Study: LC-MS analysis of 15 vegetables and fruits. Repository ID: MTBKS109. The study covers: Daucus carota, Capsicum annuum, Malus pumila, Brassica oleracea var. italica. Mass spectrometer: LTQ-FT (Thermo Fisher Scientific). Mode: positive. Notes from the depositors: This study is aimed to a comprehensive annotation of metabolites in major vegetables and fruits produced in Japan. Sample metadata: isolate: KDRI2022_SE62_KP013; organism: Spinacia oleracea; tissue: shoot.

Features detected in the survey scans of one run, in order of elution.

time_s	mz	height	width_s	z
1898	541.685	4.7e4	21	-
1898	676.855	4.5e4	17	-
1898	676.351	3.0e4	21	-
1898	755.067	2.4e4	21	-
1898	489.235	1.6e4	72	-
1898	754.558	1.4e4	21	-
1904	326.206	2.0e4	48	-
1909	1059.532	1.2e5	21	1
1909	536.196	1.7e4	32	-
1914	792.215	6.0e4	20	-
1914	483.208	3.4e4	20	-
1914	348.176	3.1e4	26	-
1914	542.283	1.5e4	20	-
1919	459.208	1.1e5	26	1
1925	645.249	1.9e5	26	1
1925	472.157	4.1e4	31	1
1925	302.207	3.0e4	26	-
1925	462.251	2.9e4	26	-
1930	229.154	8.3e4	26	-
1930	332.181	2.2e4	31	-
1934	488.176	4.9e4	26	1
1934	596.253	2.5e4	20	-
1934	617.183	2.2e4	20	-
1934	401.202	1.9e4	26	-
1939	231.170	4.2e4	24	-
1939	399.164	1.8e4	30	-
1945	417.234	3.5e4	24	-
1950	951.262	1.0e5	14	-
1950	473.223	6.8e4	24	-
1950	474.220	4.2e4	24	-
1950	474.171	1.7e4	29	-
1954	342.175	6.3e4	28	-
1954	378.205	5.3e4	18	-
1954	572.292	5.1e4	18	-
1954	362.192	3.4e4	29	-
1954	613.693	2.4e4	100	-
1954	363.105	2.2e4	18	-
1954	594.242	1.7e4	18	-
1959	465.201	6.2e4	23	-
1959	831.406	3.4e4	18	-
1959	339.155	2.3e4	23	-
1959	964.821	1.9e4	102	-
1959	962.240	1.7e4	44	-
1959	318.166	1.7e4	23	-
1963	582.779	7.5e4	43	2
1963	294.144	4.0e4	22	-
1963	346.131	2.3e4	17	-
1963	416.212	2.0e4	22	-
1967	609.244	1.6e5	18	-
1967	504.721	1.6e5	27	2
1967	317.184	2.1e4	18	-
1967	376.171	1.8e4	18	-
1967	388.124	1.5e4	35	-
1971	518.736	1.2e5	28	2
1971	652.833	8.9e4	15	-
1971	312.155	7.6e4	34	-
1971	827.070	6.7e4	15	-
1971	350.111	3.7e4	28	-
1971	762.098	2.8e4	19	-
1971	642.205	2.0e4	30	-
1976	541.735	9.8e4	19	-
1976	826.402	8.5e4	15	-
1976	261.144	4.1e4	21	-
1976	390.186	3.0e4	25	-
1976	441.160	2.8e4	30	-
1976	357.213	2.5e4	34	-
1976	445.136	2.0e4	30	-
1976	353.133	1.6e4	23	-
1982	413.141	1.9e5	25	1
1982	786.163	1.6e5	37	1
1982	439.101	5.5e4	33	-
1982	458.186	2.7e4	30	-
1982	281.099	1.6e4	21	-
1989	386.202	1.1e5	22	-
1989	517.228	7.8e4	26	1
1989	805.184	5.8e4	22	3
1989	307.168	5.5e4	26	-
1989	393.585	5.0e4	37	2
1989	484.240	4.5e4	22	-
1989	348.070	3.5e4	33	-
1989	441.234	2.8e4	22	-
1989	966.624	2.1e4	29	-
1993	621.279	5.1e4	50	2
1993	805.017	3.1e4	22	3
1993	966.423	2.3e4	22	-
1993	778.410	1.6e4	52	1
1993	966.821	1.6e4	29	-
1998	847.378	8.7e4	18	3
1998	847.210	7.9e4	18	3
1998	745.934	3.6e4	50	-
1998	664.248	3.4e4	22	-
1998	493.155	3.2e4	22	-
2004	745.334	4.1e4	50	-
2004	326.144	2.3e4	26	-
2011	385.185	1.5e5	22	-
2011	223.133	8.0e4	22	-
2011	802.686	6.8e4	25	3
2011	745.535	5.6e4	53	-
2011	211.074	5.0e4	27	-
2011	802.520	4.8e4	34	3
